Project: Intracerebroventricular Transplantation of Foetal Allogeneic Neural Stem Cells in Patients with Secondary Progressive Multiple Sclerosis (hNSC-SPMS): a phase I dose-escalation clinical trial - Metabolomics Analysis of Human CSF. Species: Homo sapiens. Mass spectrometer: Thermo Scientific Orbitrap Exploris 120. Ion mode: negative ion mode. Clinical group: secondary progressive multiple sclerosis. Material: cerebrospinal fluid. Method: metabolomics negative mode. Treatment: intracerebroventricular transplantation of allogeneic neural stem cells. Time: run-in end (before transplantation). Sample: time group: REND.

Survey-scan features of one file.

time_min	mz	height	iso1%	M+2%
1.92	289.0412	2.0e5	-	-
1.92	102.9568	1.8e5	-	-
1.92	317.1970	7.4e4	-	-
1.92	167.0201	1.6e5	-	-
1.92	238.1018	1.1e5	-	-
1.92	340.0025	8.2e4	-	-
1.92	357.0137	8.2e4	-	-
1.93	150.0092	1.0e6	-	-
1.93	300.0256	7.8e5	11	9
1.93	212.0459	5.1e5	-	-
1.93	309.1379	4.5e5	-	-
1.93	91.0221	4.1e5	-	-
1.93	353.0136	3.6e5	35	70
1.93	156.9908	2.9e5	-	-
1.93	74.9908	2.6e5	-	-
1.93	235.1191	2.5e5	-	-
1.93	146.9660	2.0e5	-	-
1.93	116.9725	1.3e5	-	-
1.93	281.9796	1.2e5	-	-
1.93	317.0370	8.7e4	-	-
1.93	143.0714	8.7e4	-	-
1.93	355.1946	6.9e4	-	-
1.93	126.9647	7.7e5	-	-
1.93	136.8632	3.0e5	-	-
1.93	125.9004	2.1e5	-	-
1.93	309.1531	2.0e5	-	-
1.93	308.1031	1.5e5	-	-
1.93	380.0328	1.5e5	-	-
1.93	129.9758	1.1e5	-	-
1.93	251.1289	1.0e5	-	-
1.93	403.3065	9.4e4	-	-
1.93	94.9251	9.2e4	-	-
1.93	150.9888	9.1e4	-	-
1.93	371.0839	9.0e4	-	-
1.93	80.0016	7.9e4	-	-
1.93	322.1184	7.6e4	-	-
1.94	262.0980	7.8e5	-	-
1.94	237.0620	5.2e5	-	-
1.94	463.1127	2.2e5	-	-
1.94	329.1970	2.1e5	-	-
1.94	177.0408	1.9e5	-	-
1.94	295.0860	1.8e5	-	-
1.94	193.0870	1.8e5	-	-
1.94	375.1660	1.6e5	-	-
1.94	160.0377	1.4e5	-	-
1.94	315.1449	1.2e5	-	-
1.94	377.0035	1.2e5	-	-
1.94	205.0869	1.0e5	-	-
1.94	595.1196	7.1e4	-	-
1.94	360.0647	6.5e4	-	-
1.94	305.0315	1.3e6	-	-
1.94	279.0126	8.2e5	-	-
1.94	291.0158	7.6e5	-	-
1.94	181.0358	5.8e5	-	-
1.94	447.0640	5.4e5	-	-
1.94	144.0455	3.5e5	-	-
1.94	227.0413	3.5e5	-	-
1.94	521.1372	3.2e5	-	-
1.94	227.0219	3.1e5	-	-
1.94	347.1509	2.7e5	-	-
1.94	169.0869	2.2e5	-	-
1.94	345.0498	1.8e5	-	-
1.94	302.0052	1.7e5	-	-
1.94	358.9932	1.1e5	-	-
1.94	74.9900	1.0e5	-	-
1.94	111.0452	9.5e4	-	-
1.94	177.0921	6.8e4	-	-
1.95	143.1077	5.2e5	-	-
1.95	601.3230	4.4e5	34	-
1.95	259.0826	2.5e5	-	-
1.95	313.1144	1.9e5	-	-
1.95	319.1041	1.7e5	-	-
1.95	185.1547	7.5e4	-	-
1.95	253.0933	2.2e5	-	-
1.95	271.1551	1.4e5	-	-
1.95	71.0139	1.1e5	-	-
1.95	359.1872	9.4e4	-	-
1.95	208.1055	7.9e4	-	-
1.96	359.0655	4.1e5	-	-
1.96	182.9886	1.6e5	-	-
1.96	335.0212	1.1e5	-	-
1.96	273.0751	9.1e4	-	-
1.96	237.0984	1.0e6	-	-
1.96	461.1161	6.6e5	-	-
1.96	323.1686	1.3e5	-	-
1.96	401.2178	7.8e4	-	-
1.96	171.8318	6.9e4	-	-
1.96	287.0444	1.3e6	-	-
1.96	127.0013	1.2e6	-	-
1.96	222.1211	7.1e5	-	-
1.96	150.9888	4.2e5	-	-
1.96	379.1561	3.7e5	24	-
1.96	256.1918	3.0e5	-	-
1.96	369.1272	2.8e5	-	-
1.96	149.9447	2.0e5	-	-
1.96	235.0647	1.8e5	-	-
1.96	155.0714	1.5e5	-	-
1.96	303.0570	1.4e5	-	-
1.96	407.2076	1.1e5	-	-
1.96	238.0979	1.1e5	-	-
1.96	310.7333	9.0e4	-	-
1.97	207.1058	9.9e5	-	-
1.97	138.0197	7.2e5	-	-
1.97	89.0244	5.7e5	-	-
1.97	393.1716	3.4e5	38	-
1.97	226.9868	3.3e5	-	-
1.97	302.0592	1.8e5	-	-
1.97	329.2334	1.7e5	-	-
1.97	212.1292	1.1e5	-	-
1.97	163.8404	1.1e5	-	-
1.97	395.1508	9.4e4	-	-
1.97	411.0939	9.3e4	-	-
1.97	325.1661	8.5e4	-	-
1.97	224.1217	7.9e4	-	-
1.97	93.0014	7.4e4	-	-
1.97	165.8374	7.3e4	-	-
1.97	299.0265	9.6e5	-	-
1.97	136.8632	4.0e5	-	-
1.97	228.9905	1.2e5	-	-
1.97	105.9549	8.0e4	-	-
1.97	124.0404	7.1e4	-	-
1.98	161.1003	9.3e5	8	-
1.98	168.0302	3.5e5	-	-
1.98	223.1252	1.4e5	-	-
1.98	238.8774	8.9e4	-	-
1.98	221.8005	1.4e6	-	-
1.98	305.2156	9.3e5	17	-
1.98	225.7958	7.5e5	-	-
1.98	283.1039	3.4e5	-	-
1.98	253.0753	2.2e5	-	-
1.98	312.7312	2.0e5	-	-
1.98	103.9567	1.5e5	-	-
1.98	445.2961	1.5e5	-	-
1.98	314.7289	1.3e5	-	-
1.98	227.2017	1.1e5	-	-
1.98	216.8303	1.0e5	-	-
1.98	156.0666	7.5e4	-	-
1.99	125.8991	1.6e5	-	-
1.99	337.1844	1.3e5	-	-
1.99	332.1740	9.9e4	-	-
1.99	277.1806	9.6e4	-	-
1.99	191.0563	9.1e4	-	-
1.99	171.8317	7.5e4	-	-
1.99	314.0827	7.2e4	-	-
1.99	147.9465	4.2e5	-	-
1.99	125.9004	2.5e5	-	-
1.99	385.1397	1.0e5	-	-
1.99	223.0203	9.9e4	-	-
1.99	239.0234	8.9e4	-	-
1.99	410.1620	8.6e4	-	-
1.99	236.8792	8.4e4	-	-
1.99	251.0776	6.5e4	-	-
2.00	397.2266	1.3e6	-	-
2.00	207.1058	8.0e5	-	-
2.00	150.0019	5.5e5	-	-
2.00	407.1873	3.4e5	-	-
2.00	329.2883	3.4e5	19	-
2.00	212.8347	3.4e5	-	-
2.00	214.8329	2.7e5	-	-
2.00	383.1429	2.4e5	-	-
2.00	227.7936	2.2e5	-	-
2.00	129.0921	1.9e5	-	-
2.00	425.1096	1.0e5	-	-
2.00	465.1018	8.6e4	-	-
2.00	114.9363	7.8e4	-	-
2.00	149.0608	1.3e6	11	-
2.00	323.1899	1.1e6	-	-
2.00	199.1340	6.5e5	11	-
2.00	257.1758	4.6e5	17	-
2.00	142.0203	2.2e5	-	-
2.00	127.8973	1.1e5	-	-
2.00	641.0906	8.2e4	-	-
2.01	161.0457	5.7e5	-	-
2.01	441.2528	5.3e5	-	-
2.01	261.0984	5.0e5	-	-
2.01	178.0768	4.9e5	-	-
2.01	485.2798	2.5e5	-	-
2.01	91.0220	2.4e5	-	-
2.01	269.2122	1.1e5	-	-
2.01	269.1758	1.0e5	-	-
2.01	431.0320	9.1e4	-	-
2.01	355.0107	6.5e5	-	-
2.01	318.0361	6.2e5	-	-
2.01	275.1140	5.1e5	-	-
2.01	319.0339	4.6e5	-	-
2.01	364.0414	3.0e5	-	-
2.01	354.0126	2.6e5	-	-
2.01	380.0326	2.4e5	-	-
2.01	321.1196	2.3e5	-	-
2.01	347.0110	2.0e5	-	-
2.01	365.0392	1.9e5	-	-
2.01	415.2338	1.7e5	-	-
2.01	722.3523	1.2e5	-	-
2.01	171.1391	1.0e5	-	-
2.01	172.9579	8.7e4	-	-
2.01	573.3292	7.7e4	-	-
2.01	301.0057	1.3e6	-	-
2.01	367.2155	6.6e5	22	-
2.01	409.2361	3.7e5	-	-
2.01	403.1966	2.7e5	-	-
2.01	302.0050	2.1e5	-	-
2.01	303.0026	1.8e5	-	-
2.01	241.1081	1.2e5	-	-
2.01	389.1816	9.6e4	-	-
2.02	179.9858	1.1e6	-	-
2.02	318.2286	6.0e5	20	-
2.02	272.1867	4.3e5	-	-
2.02	708.3489	4.1e5	111	-
2.02	226.1812	4.1e5	-	-
2.02	445.2960	4.0e5	33	-
2.02	169.0870	2.1e5	-	-
2.02	421.2029	1.7e5	-	-
2.02	397.1584	1.6e5	-	-
2.02	313.0421	1.5e5	-	-
2.02	211.1339	1.3e5	-	-
2.02	214.1530	1.1e5	-	-
2.02	479.1178	9.8e4	-	-
2.02	303.1814	8.8e4	-	-
2.02	307.1947	7.2e5	14	-
2.02	335.1173	3.6e5	-	-
2.02	291.1601	2.4e5	-	-
2.02	411.2422	2.0e5	-	-
2.02	358.9932	1.2e5	-	-
2.02	417.1558	8.3e4	-	-
2.03	337.2056	1.3e6	-	-
2.03	300.0256	6.0e5	-	-
2.03	237.0440	4.2e5	-	-
2.03	152.0353	3.7e5	-	-
2.03	167.8367	3.6e5	-	-
2.03	285.1707	3.6e5	-	-
2.03	335.1353	2.6e5	-	-
2.03	277.1296	1.9e5	-	-
2.03	171.8318	1.3e5	-	-
2.03	227.1288	7.3e4	-	-
2.03	316.0744	3.7e5	-	-
2.03	225.0319	3.0e5	-	-
2.03	302.0592	2.9e5	-	-
2.03	167.0201	2.0e5	-	-
2.03	435.2514	1.8e5	-	-
2.03	291.0312	1.7e5	-	-
2.03	155.0018	1.6e5	-	-
2.03	455.2676	1.2e5	-	-
2.03	447.1688	8.2e4	-	-
2.03	302.0227	6.6e4	-	-
2.04	374.0440	8.7e5	10	13
2.04	270.2075	6.8e5	-	-
2.04	277.1445	5.4e5	-	-
2.04	180.9568	5.1e5	-	-
2.04	427.0325	5.1e5	31	50
2.04	433.0121	1.8e5	-	-
2.04	391.0558	1.3e5	-	-
2.04	381.2317	7.5e5	-	-
2.04	417.2107	6.1e5	24	-
2.04	375.0419	6.0e5	-	-
2.04	158.0612	4.3e5	-	-
2.04	175.0765	2.0e5	-	-
2.04	165.0557	1.2e5	-	-
2.04	151.0765	7.0e4	-	-
2.05	429.1801	3.3e5	-	-
2.05	377.2997	2.0e5	-	-
2.05	243.1602	1.6e5	-	-
2.05	454.0515	1.2e5	-	-
2.05	404.2920	7.8e4	-	-
2.05	342.1779	7.7e4	-	-
2.05	444.1983	7.4e4	-	-
2.05	163.0765	1.1e6	12	-
2.05	275.1140	9.3e5	11	-
2.05	321.2107	6.7e5	-	-
2.05	425.2579	3.9e5	-	-
2.05	317.0727	3.1e5	-	-
2.05	283.0495	2.3e5	-	-
2.05	333.1018	1.7e5	-	-
2.05	191.0714	1.2e5	-	-
2.05	265.0933	1.2e5	-	-
2.05	276.1134	9.7e4	-	-
2.05	241.0025	9.6e4	-	-
2.05	497.1287	8.3e4	-	-
2.05	101.0608	7.4e4	-	-
2.05	347.2076	6.6e4	-	-
2.05	215.1653	7.8e5	-	-
2.05	143.1077	6.1e5	-	-
2.05	227.1653	5.9e5	15	-
2.05	357.0138	5.3e5	27	22
2.05	226.0248	3.3e5	-	-
2.05	335.1352	2.5e5	-	-
2.05	405.3044	1.5e5	-	-
2.05	655.1591	1.2e5	-	-
2.05	241.2173	1.2e5	-	-
2.05	917.4781	1.0e5	-	-
2.05	173.8290	8.4e4	-	-
2.05	205.0722	8.3e4	-	-
2.05	138.9651	8.3e4	-	-
2.06	469.2829	3.8e5	-	-
2.06	149.0097	3.1e5	-	-
2.06	182.9549	2.7e5	-	-
2.06	171.8319	1.5e5	-	-
2.06	431.2276	1.0e5	-	-
2.06	821.6109	1.0e5	-	-
2.06	239.1653	9.1e4	-	-
2.06	115.0037	8.9e4	-	-
2.06	430.1817	7.9e4	-	-
2.06	305.0314	8.4e5	-	-
2.06	352.0333	7.7e5	10	47
2.06	631.1227	7.0e5	47	-
2.06	291.0158	6.4e5	-	-
2.06	378.0532	5.7e5	-	-
2.06	177.0557	2.5e5	-	-
2.06	871.6913	2.2e5	-	-
2.06	269.8894	1.9e5	-	-
2.06	397.0608	1.6e5	-	-
2.06	870.6783	1.6e5	-	-
2.06	271.8877	1.6e5	-	-
2.06	355.0284	1.4e5	-	-
2.06	383.0453	1.3e5	-	-
2.06	285.2072	1.3e5	-	-
2.06	329.2334	1.3e5	-	-
2.06	367.2226	1.2e5	-	-
2.06	426.1872	1.2e5	-	-
2.06	371.0659	1.1e5	-	-
2.06	191.1077	9.2e4	-	-
2.06	135.0425	8.9e4	-	-
2.06	701.5937	6.8e4	-	-
2.06	173.0819	6.6e4	-	-
2.07	136.8632	6.3e5	-	-
2.07	245.8450	4.7e5	-	-
2.07	247.8430	4.1e5	-	-
2.07	289.0733	3.5e5	-	-
2.07	387.2864	2.3e5	-	-
2.07	119.9470	1.6e5	-	-
2.07	810.5290	1.2e5	-	-
2.07	98.9068	1.2e5	-	-
2.07	832.6067	1.2e5	-	-
2.07	306.0309	9.1e4	-	-
2.07	282.9951	7.4e4	-	-
2.07	167.1078	7.1e4	-	-
2.07	237.1496	1.2e6	16	-
2.07	229.1809	7.4e5	22	-
2.07	237.0440	6.3e5	-	-
2.07	341.0437	5.9e5	-	-
2.07	169.8336	3.8e5	-	-
2.07	473.4030	3.7e5	-	-
2.07	114.9341	3.0e5	-	-
2.07	256.2363	2.3e5	-	-
2.07	249.8406	2.1e5	-	-
2.07	352.2017	2.1e5	-	-
2.07	158.9104	1.8e5	-	-
2.07	305.1758	1.6e5	-	-
2.07	174.8871	1.5e5	-	-
2.07	593.1223	1.4e5	59	-
2.07	112.9225	1.1e5	-	-
2.07	319.0514	1.1e5	-	-
2.07	418.3439	1.0e5	-	-
2.07	347.0938	1.0e5	-	-
2.07	857.6745	9.7e4	-	-
2.07	447.0639	9.1e4	-	-
2.07	509.2612	8.0e4	-	-
2.07	146.0347	7.5e4	-	-
2.07	211.0951	7.1e4	-	-
2.07	269.2486	7.0e4	-	-
2.08	305.0671	8.2e5	-	-
2.08	367.0850	4.8e5	-	-
2.08	417.3222	4.7e5	29	-
2.08	379.0502	4.3e5	41	-
2.08	189.0921	4.2e5	-	-
2.08	256.0541	2.3e5	-	-
2.08	381.1954	2.0e5	-	-
2.08	429.0505	1.9e5	-	-
2.08	257.0514	1.7e5	-	-
2.08	367.0920	1.2e5	-	-
2.08	256.8464	1.2e5	-	-
2.08	449.3124	1.0e5	-	-
2.08	830.5918	1.0e5	52	-
2.08	804.6124	9.4e4	-	-
2.08	503.1625	8.2e4	-	-
2.08	114.9207	6.7e4	-	-
2.08	366.2223	9.7e5	-	-
2.08	301.0057	8.6e5	-	-
2.08	213.1496	8.4e5	14	-
2.08	283.2643	7.3e5	-	-
2.08	306.2014	6.6e5	-	-
2.08	271.1916	5.7e5	-	-
2.08	489.2777	4.4e5	-	-
2.08	846.6230	4.2e5	50	-
2.08	383.1748	4.0e5	17	-
2.08	534.4095	3.8e5	-	-
2.08	293.1758	2.7e5	-	-
2.08	362.0620	2.7e5	-	-
2.08	215.0513	2.6e5	-	-
2.08	820.6072	2.4e5	-	-
2.08	845.6102	2.3e5	-	-
2.08	869.6754	2.2e5	-	-
2.08	283.1915	2.0e5	-	-
2.08	411.0013	1.8e5	-	-
2.08	872.6941	1.6e5	-	-
2.08	444.1426	1.4e5	-	-
2.08	417.2679	1.4e5	-	-
2.08	469.2922	1.4e5	-	-
2.08	302.0052	1.3e5	-	-
2.08	843.6594	1.2e5	-	-
2.08	219.1027	1.1e5	-	-
